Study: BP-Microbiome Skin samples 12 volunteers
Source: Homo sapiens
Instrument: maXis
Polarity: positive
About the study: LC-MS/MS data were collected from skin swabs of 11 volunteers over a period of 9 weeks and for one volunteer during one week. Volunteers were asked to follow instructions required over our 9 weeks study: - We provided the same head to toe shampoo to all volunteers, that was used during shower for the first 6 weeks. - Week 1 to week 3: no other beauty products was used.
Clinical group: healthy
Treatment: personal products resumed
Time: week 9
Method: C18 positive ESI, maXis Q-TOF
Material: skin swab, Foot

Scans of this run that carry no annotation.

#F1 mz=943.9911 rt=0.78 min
strong: 285.111, 309.204, 406.691, 415.951, 461.061, 478.084, 542.773, 564.803, 619.717, 858.182, 865.161, 877.572, 900.921, 943.990

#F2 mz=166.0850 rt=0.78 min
strong: 103.051, 107.053, 120.081, 121.082, 125.056, 125.991, 131.046, 166.083
weak: 150.039

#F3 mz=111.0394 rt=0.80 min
strong: 74.973, 87.007, 87.031, 88.005, 96.028, 97.022, 99.014, 100.029, 103.035

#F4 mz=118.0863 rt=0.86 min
strong: 116.966, 116.981, 118.047, 118.088

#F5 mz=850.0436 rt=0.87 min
strong: 124.042, 337.932, 452.945, 543.971, 563.958, 635.895, 676.015, 686.298, 791.757, 804.055, 808.004, 808.107, 809.020, 850.053

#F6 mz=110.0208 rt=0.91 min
strong: 78.004, 79.016, 97.026, 98.013, 98.917, 99.016, 99.069

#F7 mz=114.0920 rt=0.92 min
strong: 113.056, 114.091
weak: 113.094

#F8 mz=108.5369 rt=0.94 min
strong: 87.003, 96.006, 97.518, 98.513

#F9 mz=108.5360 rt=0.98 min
strong: 86.507, 87.002, 97.512, 98.511, 99.818
weak: 101.349

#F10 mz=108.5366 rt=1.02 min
strong: 87.005, 90.949, 98.934

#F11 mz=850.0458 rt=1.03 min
strong: 248.917, 253.184, 266.939, 299.927, 349.987, 460.886, 505.140, 579.505, 643.043, 655.961, 807.997, 808.987, 809.988, 850.049

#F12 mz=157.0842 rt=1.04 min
strong: 95.973, 123.081, 157.084

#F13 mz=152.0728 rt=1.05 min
strong: 89.057, 97.010, 133.931, 134.088, 134.987, 135.101, 152.070

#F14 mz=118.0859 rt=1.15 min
strong: 98.954, 118.087

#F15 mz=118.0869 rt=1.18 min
strong: 109.950, 118.087

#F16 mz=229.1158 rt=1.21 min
strong: 115.082, 118.080, 130.065, 148.997, 149.072, 170.121, 202.015, 211.140, 214.077

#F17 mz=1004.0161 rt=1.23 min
strong: 249.067, 257.119, 366.013, 717.325, 773.036, 777.824, 805.617, 815.391, 860.431, 879.068, 943.996, 944.996, 946.008, 947.690

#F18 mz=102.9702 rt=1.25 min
strong: 79.016, 88.025
weak: 97.024

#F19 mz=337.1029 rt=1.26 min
strong: 123.043, 152.045, 191.113, 215.087, 245.883, 256.991, 277.102, 279.065, 291.749, 303.103, 320.288, 335.237
weak: 110.978

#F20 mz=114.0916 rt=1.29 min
strong: 97.067, 114.091

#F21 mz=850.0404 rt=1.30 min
strong: 248.916, 294.929, 297.951, 391.930, 559.091, 579.065, 675.974, 676.014, 714.808, 758.009, 807.994, 809.019, 847.957, 850.039

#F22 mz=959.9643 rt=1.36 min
strong: 183.107, 264.011, 425.095, 472.814, 511.698, 587.375, 654.201, 751.832, 784.875, 813.932, 825.954, 898.233, 899.818, 959.974

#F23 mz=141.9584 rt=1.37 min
strong: 84.939, 85.065, 124.974, 125.098

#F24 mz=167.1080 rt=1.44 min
strong: 84.963, 102.967, 123.083, 123.982, 131.073, 149.942, 151.097, 162.004, 165.043

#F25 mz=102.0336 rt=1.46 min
strong: 79.020, 88.025, 97.031

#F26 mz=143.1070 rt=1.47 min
strong: 83.022, 84.961, 87.073, 91.026, 97.102, 106.074, 107.085, 124.122, 124.949, 125.097, 143.110

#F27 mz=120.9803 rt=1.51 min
strong: 84.962, 97.012, 97.030, 102.979, 103.970, 120.979

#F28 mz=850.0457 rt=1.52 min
strong: 186.994, 194.874, 216.951, 245.946, 339.941, 350.144, 422.868, 564.963, 566.079, 643.991, 675.972, 714.846, 789.180, 807.994

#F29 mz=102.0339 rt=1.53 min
strong: 79.020, 88.026, 88.086, 97.028
weak: 99.945

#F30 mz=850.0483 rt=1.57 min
strong: 158.958, 227.932, 384.816, 388.996, 569.936, 659.015, 662.142, 675.968, 676.015, 769.529, 807.985, 808.028, 808.996, 850.060

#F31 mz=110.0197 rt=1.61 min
strong: 90.526, 98.514

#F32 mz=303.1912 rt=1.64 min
strong: 116.084, 129.051, 144.064, 147.086, 171.071, 172.060, 200.895, 225.045, 238.917, 278.872, 282.883, 285.272

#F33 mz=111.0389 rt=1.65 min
strong: 96.006, 99.013, 102.031, 111.040

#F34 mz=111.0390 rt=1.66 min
strong: 87.003, 98.976, 99.019, 111.040

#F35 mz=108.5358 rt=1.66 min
strong: 75.099, 86.008, 87.005, 89.963, 96.014, 98.944

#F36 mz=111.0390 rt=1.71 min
strong: 74.975, 96.010, 99.011, 102.035

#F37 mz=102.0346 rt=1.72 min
strong: 88.021, 90.524, 99.528

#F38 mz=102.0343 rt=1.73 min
strong: 79.018, 88.023, 90.018, 91.028, 97.026, 100.031

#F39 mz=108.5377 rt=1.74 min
strong: 87.002, 90.948, 105.014
weak: 101.882

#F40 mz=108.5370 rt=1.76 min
strong: 78.000, 87.005, 90.948, 105.014

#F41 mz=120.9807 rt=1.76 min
strong: 84.958, 102.015, 102.970

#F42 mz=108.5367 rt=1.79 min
strong: 86.003, 87.003, 90.948, 96.010, 98.013

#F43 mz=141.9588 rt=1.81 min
strong: 100.037, 125.094

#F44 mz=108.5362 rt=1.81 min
strong: 87.006, 90.948, 96.008, 99.918

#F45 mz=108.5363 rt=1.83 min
strong: 87.006, 90.922, 94.190, 96.008, 97.516, 98.512, 99.513

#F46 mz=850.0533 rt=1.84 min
strong: 228.918, 236.954, 241.125, 311.157, 340.767, 350.899, 352.991, 502.878, 511.779, 542.131, 683.842, 728.719, 787.171, 807.995

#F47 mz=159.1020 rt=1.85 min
strong: 90.948, 97.069, 97.974, 106.944, 108.956, 113.056, 113.094, 131.977, 141.090, 143.097, 159.104

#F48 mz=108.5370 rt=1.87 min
strong: 90.944, 98.512, 104.577

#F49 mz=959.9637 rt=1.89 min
strong: 341.927, 505.172, 608.324, 676.191, 715.043, 747.022, 750.067, 753.179, 786.609, 834.438, 836.943, 903.400, 914.752, 959.957

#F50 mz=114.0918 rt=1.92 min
strong: 114.092
weak: 111.057

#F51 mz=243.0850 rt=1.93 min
strong: 99.045, 115.979, 129.101, 140.041, 155.068, 177.983, 181.054, 193.045, 198.085, 221.061, 226.231, 231.140
weak: 122.900, 178.078

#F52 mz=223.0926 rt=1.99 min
strong: 95.085, 97.966, 141.960, 158.974, 161.131, 223.095

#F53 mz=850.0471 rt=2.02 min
strong: 175.030, 248.923, 251.123, 270.161, 380.969, 419.104, 443.701, 563.967, 567.987, 654.486, 677.137, 706.193, 807.990, 850.053

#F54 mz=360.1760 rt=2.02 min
strong: 102.093, 105.033, 135.073, 163.075, 164.077, 181.050, 183.095, 207.047, 263.014, 267.056, 327.220, 341.156
weak: 163.212, 196.967

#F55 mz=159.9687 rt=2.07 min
strong: 99.083, 112.921, 113.139, 113.967, 115.979, 118.944, 128.945, 133.063, 137.058, 141.090, 141.955, 142.957, 159.968

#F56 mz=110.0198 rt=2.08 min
strong: 78.000, 87.005, 88.020, 99.015, 100.033, 108.016

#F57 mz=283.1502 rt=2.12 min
strong: 109.097, 157.062, 179.144, 193.078, 209.092, 223.185, 232.050, 253.086, 257.036, 264.099, 265.169, 267.134, 268.725, 283.149

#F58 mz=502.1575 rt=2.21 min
strong: 109.062, 137.058, 138.067, 172.919, 183.060, 201.047, 251.129, 254.093, 276.028, 295.042, 303.122, 420.358, 477.711, 502.164

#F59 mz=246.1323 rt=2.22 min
strong: 101.059, 102.060, 104.033, 123.046, 123.088, 132.030, 134.014, 151.120, 168.076, 187.011, 199.127, 209.112, 211.138, 246.135

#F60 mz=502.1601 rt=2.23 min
strong: 137.059, 154.091, 189.052, 190.048, 191.036, 272.128, 294.069, 299.102, 369.104, 404.833, 412.177, 419.120, 431.038, 502.158
